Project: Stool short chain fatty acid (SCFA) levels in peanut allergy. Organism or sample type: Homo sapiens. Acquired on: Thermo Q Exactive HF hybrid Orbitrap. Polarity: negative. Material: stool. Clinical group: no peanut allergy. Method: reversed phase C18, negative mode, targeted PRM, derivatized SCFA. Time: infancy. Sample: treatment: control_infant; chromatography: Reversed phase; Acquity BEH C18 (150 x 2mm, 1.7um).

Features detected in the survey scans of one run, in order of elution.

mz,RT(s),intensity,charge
323.9382,343,3.1e4,-
300.9969,343,2.4e4,-
255.0265,343,2.0e4,-
218.9823,343,1.7e4,-
244.9855,343,2.0e4,-
399.9578,343,1.7e4,-
403.8791,343,1.0e4,-
305.0036,343,1.8e4,-
206.5669,343,1.7e4,-
273.0925,343,1.6e4,-
171.0069,343,1.6e4,-
431.1183,343,2.1e4,-
164.8953,343,1.4e4,-
285.9539,344,1.9e4,-
297.0013,344,1.5e4,-
296.9724,344,2.9e4,-
432.1398,344,2.0e4,-
266.0672,344,1.7e4,-
293.9540,344,3.0e4,-
449.0486,344,2.0e4,-
288.9727,344,1.9e4,-
194.7762,344,1.8e4,-
322.0797,344,1.6e4,-
176.0460,345,3.1e4,-
188.9977,345,3.0e4,-
423.0834,345,2.8e4,-
187.0066,345,2.7e4,-
226.9180,345,2.2e4,-
173.0814,345,2.1e4,-
339.9833,345,1.6e4,-
188.2240,345,3.2e4,-
184.9182,345,3.2e4,-
330.0948,345,2.9e4,-
191.1077,345,2.9e4,-
289.0241,345,2.0e4,-
185.4065,345,1.8e4,-
258.0503,345,1.7e4,-
303.9958,345,3.1e4,-
302.9752,345,3.1e4,-
297.9782,345,3.0e4,-
176.8169,345,2.5e4,-
224.9992,345,2.2e4,-
325.9015,345,1.7e4,-
301.9848,345,1.5e4,-
294.9539,346,2.4e4,-
336.9847,346,2.0e4,-
356.8312,346,1.5e4,-
194.7763,346,2.3e4,-
361.8731,347,1.9e4,-
282.9541,347,1.5e4,-
271.0216,347,1.2e4,-
162.9981,347,1.2e4,-
158.8924,347,1.7e4,-
407.9708,347,1.3e4,-
309.8705,347,1.5e4,-
446.0297,347,2.1e4,-
301.9187,347,1.6e4,-
164.0347,347,1.0e4,-
327.9744,348,2.8e4,-
196.9215,348,1.6e4,-
166.9262,348,1.3e4,-
191.9315,348,7.9e3,-
235.8619,348,2.0e4,-
439.8892,348,1.9e4,-
209.9204,348,1.9e4,-
228.9087,348,1.8e4,-
176.8837,348,1.5e4,-
154.9898,348,1.4e4,-
272.8992,348,1.2e4,-
265.9511,348,1.2e4,-
157.0863,348,1.1e4,-
399.9205,348,1.1e4,-
307.8910,348,9.1e3,-
226.9275,348,1.7e4,-
325.8627,348,1.4e4,-
197.9396,348,1.1e4,-
324.8592,348,1.0e4,-
265.8903,348,1.7e4,-
193.0492,348,1.7e4,-
329.8390,348,1.5e4,-
300.9026,348,1.5e4,-
222.9110,348,9.0e3,-
355.8625,348,7.3e3,-
273.9236,348,7.3e3,-
442.8950,348,7.2e3,-
155.8734,349,1.1e4,-
170.9849,349,9.9e3,-
209.0664,349,8.1e3,-
233.9469,349,1.8e4,-
211.0611,349,1.8e4,-
213.8730,349,1.6e4,-
185.0815,349,9.0e3,-
305.9183,349,8.7e3,-
236.9123,349,8.0e3,-
165.0551,349,2.8e4,-
211.8306,350,1.4e4,-
291.8655,350,9.7e3,-
159.9384,350,1.1e4,-
288.9371,350,7.4e3,-
200.9329,350,5.5e3,-
189.8704,350,1.9e4,-
235.9906,350,1.8e4,-
206.8400,350,1.0e4,-
198.8850,350,8.3e3,-
187.0384,350,6.9e3,-
179.8918,350,6.7e3,-
204.9367,350,6.2e3,-
230.9559,350,6.1e3,-
159.8861,350,5.7e3,-
242.8748,350,6.5e3,-
363.8701,350,6.2e3,-
174.8280,350,5.6e3,-
216.8689,351,7.6e3,-
331.0229,351,7.6e3,-
163.0394,351,6.4e3,-
350.8589,351,1.4e4,-
155.8649,351,1.3e4,-
302.0457,351,8.3e3,-
262.8926,351,7.7e3,-
250.8877,351,1.2e4,-
177.0399,351,9.4e3,-
197.0565,351,8.1e3,-
214.0485,351,6.9e3,-
248.8874,351,5.6e3,-
321.9121,351,6.6e3,-
187.8732,352,2.7e4,-
283.9473,352,1.0e4,-
158.0816,352,7.9e3,-
225.0619,352,7.4e3,-
161.0449,352,6.7e3,-
291.0079,352,5.5e3,-
318.8754,352,6.9e3,-
289.9372,352,9.3e3,-
191.9306,352,7.2e3,-
194.1055,352,9.1e3,-
320.0869,352,8.8e3,-
239.1290,352,6.3e3,-
207.0085,352,5.8e3,-
184.0247,352,5.8e3,-
315.0953,353,2.2e4,-
348.9903,353,6.1e3,-
273.9238,353,5.7e3,-
293.8853,353,1.9e4,-
207.9841,353,7.7e3,-
174.9970,353,6.7e3,-
185.0274,353,5.6e3,-
265.9110,353,2.3e4,-
283.9136,353,1.9e4,-
255.8579,353,1.0e4,-
184.8968,353,6.7e3,-
161.9129,353,6.8e3,-
195.9068,353,5.8e3,-
155.0455,353,5.6e3,-
309.8569,354,1.4e4,-
308.9166,354,8.5e3,-
174.8284,354,7.1e3,-
251.8224,354,7.2e3,-
225.0619,354,6.6e3,-
295.8822,354,6.8e3,-
254.8924,355,1.3e4,-
256.8223,355,8.0e3,-
161.8492,355,6.9e3,-
272.9809,355,6.4e3,-
168.8356,355,1.7e4,-
225.9156,355,1.4e4,-
259.8827,355,8.2e3,-
168.9804,355,7.4e3,-
208.0613,356,3.2e4,-
172.8297,356,1.4e4,-
203.8442,356,2.3e4,-
258.8193,356,7.6e3,-
191.9306,356,5.5e3,-
387.0955,356,6.8e3,-
216.8688,356,6.6e3,-
194.8554,356,8.7e3,-
256.8899,356,7.9e3,-
171.0194,356,7.2e3,-
337.0798,356,6.6e3,-
233.9106,356,6.2e3,-
179.8414,357,1.0e4,-
259.8974,357,7.5e3,-
189.1320,357,7.0e3,-
187.8939,357,6.4e3,-
253.8609,357,3.1e4,-
235.8637,357,1.3e4,-
341.0895,357,1.3e4,-
291.0741,357,6.7e3,-
250.0473,357,5.8e3,-
311.8524,357,5.8e3,-
200.9974,357,2.8e4,-
170.8326,357,2.6e4,-
235.9898,357,1.8e4,-
262.8515,357,9.5e3,-
217.8838,357,9.0e3,-
207.9840,357,8.4e3,-
174.9966,357,7.7e3,-
156.9246,357,7.0e3,-
263.8559,357,6.6e3,-
346.1243,357,5.5e3,-
177.8443,358,1.2e4,-
